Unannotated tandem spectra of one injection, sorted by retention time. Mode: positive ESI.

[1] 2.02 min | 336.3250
> 303.2311 999
> 285.2195 138
> 336.3224 119
> 151.0966 90
> 267.2099 82
> 319.2990 69
> 175.1477 67
> 145.1005 56
> 243.2081 56
> 183.1161 53

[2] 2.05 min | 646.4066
> 646.4051 999
> 482.3584 423
> 482.4030 404
> 184.0724 389
> 283.1743 177
> 465.3804 75
> 556.4440 46
> 303.2312 20
> 344.2567 18
> 177.1105 16

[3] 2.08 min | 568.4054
> 531.2745 999
> 510.3564 228
> 548.3061 167
> 548.3720 152
> 263.1288 110
> 119.0855 101
> 532.3397 81
> 397.2003 79
> 411.1788 53
> 473.2604 51

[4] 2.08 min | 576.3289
> 576.3326 999
> 531.2745 704
> 570.4578 355
> 119.0859 297
> 371.2277 109
> 263.1278 97
> 397.2011 96
> 133.0645 59
> 411.1813 44
> 510.3549 41

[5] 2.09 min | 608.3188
> 589.3270 999
> 576.3283 350
> 531.2735 270
> 608.3203 79
> 570.4588 73
> 397.2008 34
> 263.1289 32
> 589.4421 31
> 411.1756 23
> 573.4491 22

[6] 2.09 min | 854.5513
> 589.3262 999
> 854.5519 423
> 576.3309 380
> 531.2727 260
> 836.5381 158
> 608.3237 147
> 184.0721 124
> 608.3915 98
> 818.5315 73
> 570.4553 70

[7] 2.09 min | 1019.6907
> 589.3251 999
> 854.5506 759
> 1019.6967 646
> 576.3293 379
> 836.5388 308
> 531.2720 297
> 184.0730 260
> 818.5308 241
> 608.3221 184
> 800.5213 135

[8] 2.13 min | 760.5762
> 760.5752 999
> 636.4203 510
> 547.3298 121
> 184.0719 108
> 526.4265 105
> 133.0854 40
> 177.1110 29
> 631.4293 26
> 327.2002 17
> 631.3758 15

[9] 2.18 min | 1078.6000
> 531.2730 999
> 548.2999 433
> 694.4623 258
> 397.1995 50
> 618.4760 40
> 184.0728 29
> 119.0851 26
> 618.3757 24
> 411.1789 23

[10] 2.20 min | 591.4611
> 553.2543 999
> 591.4566 386
> 575.4647 105
> 59.0626 69
> 574.4531 52
> 575.4136 50
> 556.4431 46
> 557.4556 39
> 339.2481 34

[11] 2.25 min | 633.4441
> 628.4974 999
> 617.4724 665
> 633.4512 493
> 415.2524 272
> 611.4749 33
> 589.3286 32
> 177.1120 32
> 133.0860 31
> 573.4122 20

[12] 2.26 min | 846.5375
> 778.5354 999
> 846.5433 630
> 814.5543 609
> 796.5440 429
> 184.0728 382
> 716.5473 152
> 828.5372 147
> 672.5234 98
> 672.4164 41
> 810.5217 39

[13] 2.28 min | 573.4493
> 546.3518 999
> 524.3683 534
> 487.2772 361
> 341.3051 160
> 184.0724 129
> 146.9810 76
> 573.4459 46
> 506.3623 34
> 546.4089 31
> 555.4353 25

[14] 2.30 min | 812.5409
> 812.5413 999
> 650.4381 861
> 794.5320 833
> 184.0728 404
> 577.4796 67
> 595.4875 49
> 559.4685 29
> 584.4705 25

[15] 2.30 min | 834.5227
> 794.5303 999
> 834.5236 979
> 812.5415 919
> 830.5494 555
> 650.4377 307
> 184.0728 251
> 775.4491 114
> 651.4579 102
> 778.5309 49
> 577.4781 30

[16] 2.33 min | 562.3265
> 508.3738 999
> 531.2722 735
> 562.3253 357
> 526.3763 337
> 531.3646 301
> 472.2866 129
> 377.2660 77
> 503.2495 71
> 184.0722 70
> 397.1980 55

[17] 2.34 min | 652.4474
> 652.4417 999
> 508.3754 323
> 184.0723 311
> 562.3243 302
> 531.2700 266
> 526.3738 131
> 531.3630 107
> 635.2884 107
> 185.0749 85
> 562.3767 50

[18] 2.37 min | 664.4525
> 664.4501 999
> 653.5447 565
> 540.4452 429
> 184.0724 419
> 653.4446 205
> 593.4753 112
> 558.4539 83
> 327.2004 83
> 636.2925 54
> 576.4648 50

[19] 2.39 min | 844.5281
> 828.5352 999
> 844.5341 919
> 810.5244 835
> 184.0726 222
> 546.3518 167
> 664.4504 106
> 792.5114 85
> 826.5172 81
> 794.5272 58
> 653.5462 26

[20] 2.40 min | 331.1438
> 235.1456 999
> 331.1450 528
> 220.1211 332
> 205.1025 202
> 221.1519 140
> 119.0820 129
> 236.1215 109
> 193.0959 98
> 150.0289 87
> 135.8640 82

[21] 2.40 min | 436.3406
> 149.0218 999
> 220.1244 816
> 331.1459 650
> 436.3368 538
> 235.1465 483
> 236.1196 177
> 150.0263 163
> 281.2408 156
> 219.1124 138
> 147.0797 108

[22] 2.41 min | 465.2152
> 331.1448 999
> 235.1468 833
> 220.1243 765
> 149.0223 489
> 436.3418 487
> 391.2836 408
> 223.1463 152
> 237.1617 142
> 205.0997 140
> 331.2042 101

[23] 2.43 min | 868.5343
> 628.4977 999
> 868.5286 920
> 415.2527 209
> 496.4182 125
> 809.4556 121
> 685.4604 58
> 184.0715 49
> 810.5259 49
> 628.3607 48
> 611.4722 47

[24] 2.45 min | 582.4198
> 184.0729 999
> 524.3704 841
> 506.3601 214
> 341.3054 85
> 124.9992 71
> 582.4225 60
> 447.2854 25

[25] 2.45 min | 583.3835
> 524.3703 999
> 184.0719 294
> 219.1737 223
> 506.3583 181
> 525.3729 177
> 583.3852 102
> 341.3048 40

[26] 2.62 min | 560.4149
> 550.3857 999
> 457.3491 624
> 560.4141 346
> 399.2732 322
> 371.2419 299
> 184.0727 286
> 525.3785 241
> 355.2829 215
> 227.1284 175
> 532.3774 73

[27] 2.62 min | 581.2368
> 581.2426 999
> 550.3863 296
> 457.3487 195
> 371.2427 144
> 399.2746 142
> 525.1797 139
> 560.4122 132
> 525.3773 128
> 355.2851 94
> 227.1268 75

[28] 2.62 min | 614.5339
> 581.2401 999
> 557.4553 368
> 575.4677 213
> 550.3862 192
> 525.1779 155
> 299.2580 146
> 317.2673 132
> 579.4915 103
> 281.2455 94
> 457.3505 90

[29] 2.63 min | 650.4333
> 650.4377 999
> 581.2396 533
> 184.0728 434
> 557.4566 201
> 299.2578 119
> 575.4648 114
> 579.4928 113
> 525.1774 112
> 317.2691 103
> 550.3858 85

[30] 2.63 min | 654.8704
> 637.3020 999
> 581.2402 934
> 638.3066 814
> 525.1791 313
> 582.2455 291
> 393.0862 99
> 337.0235 94
> 526.1836 77
> 469.1173 64
> 639.3481 41

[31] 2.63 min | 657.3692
> 640.3144 999
> 581.2428 393
> 582.2465 350
> 638.3089 221
> 584.2518 221
> 637.3056 185
> 525.1801 180
> 526.1842 110
> 337.0240 82
> 583.2479 77

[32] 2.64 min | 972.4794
> 637.3024 999
> 638.3091 603
> 654.3290 603
> 972.4817 384
> 581.2410 282
> 655.3367 201
> 582.2463 74
> 808.5689 71
> 639.3441 69
> 638.9536 68

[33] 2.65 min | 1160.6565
> 524.3707 999
> 637.3044 799
> 581.2413 288
> 638.3085 183
> 1160.6672 144
> 582.2445 55
> 525.1785 44

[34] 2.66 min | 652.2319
> 195.1226 999
> 391.3420 421
> 635.2910 319
> 408.3669 215
> 149.0233 213
> 184.0729 133
> 133.0853 96
> 391.2859 62
> 177.1110 51
> 637.3034 48

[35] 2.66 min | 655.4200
> 638.3060 999
> 582.2438 703
> 637.3042 302
> 581.2410 295
> 526.1824 213
> 525.1796 129
> 639.3488 123
> 639.9547 120
> 640.1511 105
> 640.3443 79

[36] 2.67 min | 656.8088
> 639.3114 999
> 582.2450 418
> 583.2488 366
> 640.3145 186
> 638.3071 172
> 526.1826 169
> 637.3043 130
> 581.2408 121
> 527.1858 81
> 525.1789 67

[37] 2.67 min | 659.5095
> 639.3118 999
> 583.2488 645
> 640.3142 273
> 637.3033 190
> 527.1863 178
> 582.2455 173
> 584.2497 132
> 581.2419 118
> 642.3190 100
> 656.3347 86

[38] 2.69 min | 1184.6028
> 531.2760 999
> 1184.6003 409
> 738.4069 342
> 637.3049 277
> 659.2880 116
> 548.3002 89
> 581.2438 75
> 654.3339 48
> 397.2012 48
> 119.0858 25

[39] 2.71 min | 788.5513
> 770.5312 999
> 184.0728 460
> 752.5194 384
> 637.3025 35

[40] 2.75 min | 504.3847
> 343.2467 999
> 469.3533 516
> 313.2747 430
> 201.1474 382
> 327.2557 367
> 487.3633 294
> 504.3881 168
> 239.2380 151
> 127.1113 111
> 331.2788 100

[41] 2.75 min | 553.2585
> 553.2561 999
> 343.2463 541
> 469.3522 373
> 327.2531 269
> 201.1481 184
> 504.3924 168
> 313.2743 143
> 487.3646 115
> 239.2348 48
> 199.1331 39

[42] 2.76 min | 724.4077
> 724.4103 999
> 581.2433 754
> 637.3056 575
> 525.1805 316
> 88.1131 261
> 337.0242 118
> 393.0862 107
> 469.1176 66

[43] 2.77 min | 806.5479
> 724.4092 999
> 806.5535 906
> 184.0733 176
> 581.2423 174
> 637.3034 164
> 525.1797 58
> 788.5417 45
> 770.5367 22

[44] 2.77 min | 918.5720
> 806.5542 999
> 918.5768 606
> 637.3047 578
> 724.4077 458
> 581.2412 167
> 184.0729 107
> 788.5461 56
> 525.1789 31
> 770.5298 22
> 282.2804 22

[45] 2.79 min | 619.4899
> 619.4891 999
> 531.2725 200
> 339.2495 107
> 397.2001 15
> 411.1786 10
> 263.1265 9
> 617.5062 7
> 307.1162 5

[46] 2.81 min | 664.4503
> 581.2415 999
> 525.1791 454
> 637.3031 441
> 664.4508 297
> 393.0852 142
> 337.0235 117
> 184.0727 96
> 469.1164 92

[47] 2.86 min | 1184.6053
> 531.2734 999
> 1184.5958 644
> 637.3042 544
> 682.3621 500
> 654.3297 190
> 581.2416 76
> 548.2990 51
> 397.1998 49
> 411.1792 23

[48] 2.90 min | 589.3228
> 589.3261 999
> 59.0626 261

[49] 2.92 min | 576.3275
> 531.2739 999
> 576.3312 413
> 119.0856 274
> 397.2007 120
> 263.1273 105
> 133.0645 67
> 411.1798 54
> 307.1172 35

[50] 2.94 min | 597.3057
> 597.3077 999
> 531.2727 689
> 576.3308 292
> 562.4888 193
> 59.0623 133
> 397.1998 71
> 299.2571 67
> 579.4962 59
> 544.4779 53
> 580.4998 48

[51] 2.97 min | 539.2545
> 466.3281 999
> 539.2551 751
> 184.0727 710
> 159.0802 390
> 294.3148 313
> 379.2814 304
> 466.3923 200
> 520.3755 163
> 312.3268 120
> 448.3186 109

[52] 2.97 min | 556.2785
> 539.2543 999
> 538.3850 420
> 159.0801 295
> 539.3889 222
> 466.3281 129
> 483.1914 88
> 175.0141 64
> 184.0732 64
> 231.0781 60
> 556.2749 53

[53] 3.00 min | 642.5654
> 553.2523 999
> 510.3891 739
> 642.5611 199
> 584.3149 110
> 539.2538 97
> 299.2602 61
> 159.0795 56
> 317.2679 50
> 419.1781 49
> 281.2449 42

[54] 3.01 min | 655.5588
> 553.2551 999
> 638.3046 863
> 510.3902 684
> 642.5649 263
> 655.5571 247
> 582.2430 243
> 584.3109 122
> 539.2533 108
> 59.0626 98
> 299.2560 87

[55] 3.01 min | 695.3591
> 688.4540 999
> 638.3036 840
> 553.2533 499
> 695.3543 408
> 510.3907 332
> 184.0724 328
> 582.2413 258
> 655.3330 175
> 655.5562 175
> 642.5594 140

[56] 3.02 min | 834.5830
> 814.5562 999
> 184.0725 254
> 796.5456 171
> 790.5542 157
> 772.5424 96
> 638.3076 60
> 688.4523 60
> 778.5365 57
> 754.5342 45
> 553.2524 40

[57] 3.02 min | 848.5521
> 814.5553 999
> 848.5579 804
> 834.5604 777
> 184.0722 245
> 796.5402 160
> 790.5519 157
> 772.5434 112
> 816.5699 79
> 688.4510 57
> 775.4481 51

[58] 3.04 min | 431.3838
> 413.2652 999
> 431.3845 482
> 391.2807 348
> 149.0223 307
> 244.1907 174
> 250.1768 153
> 408.3083 137
> 301.1401 105
> 228.1946 100
> 236.1618 90

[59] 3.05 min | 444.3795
> 59.0625 999
> 413.2648 677
> 431.3820 334
> 444.3768 288
> 391.2823 168
> 250.1770 113
> 149.0222 101
> 408.3051 100
> 173.1312 77
> 244.1895 72

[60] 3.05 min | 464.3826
> 413.2623 999
> 444.3764 825
> 431.3824 779
> 464.3861 725
> 391.2789 514
> 184.0721 280
> 429.3174 194
> 279.1594 138
> 408.3030 136
> 228.1945 122

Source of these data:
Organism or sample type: Homo sapiens
Study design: Human plasma lipidomics after dietary interventions: a saturated versus monounsaturated fat diet for 4 weeks, or overfeeding for 2 weeks. Runs are mostly individual plasma samples plus reference pooled samples.
Material: plasma
Study: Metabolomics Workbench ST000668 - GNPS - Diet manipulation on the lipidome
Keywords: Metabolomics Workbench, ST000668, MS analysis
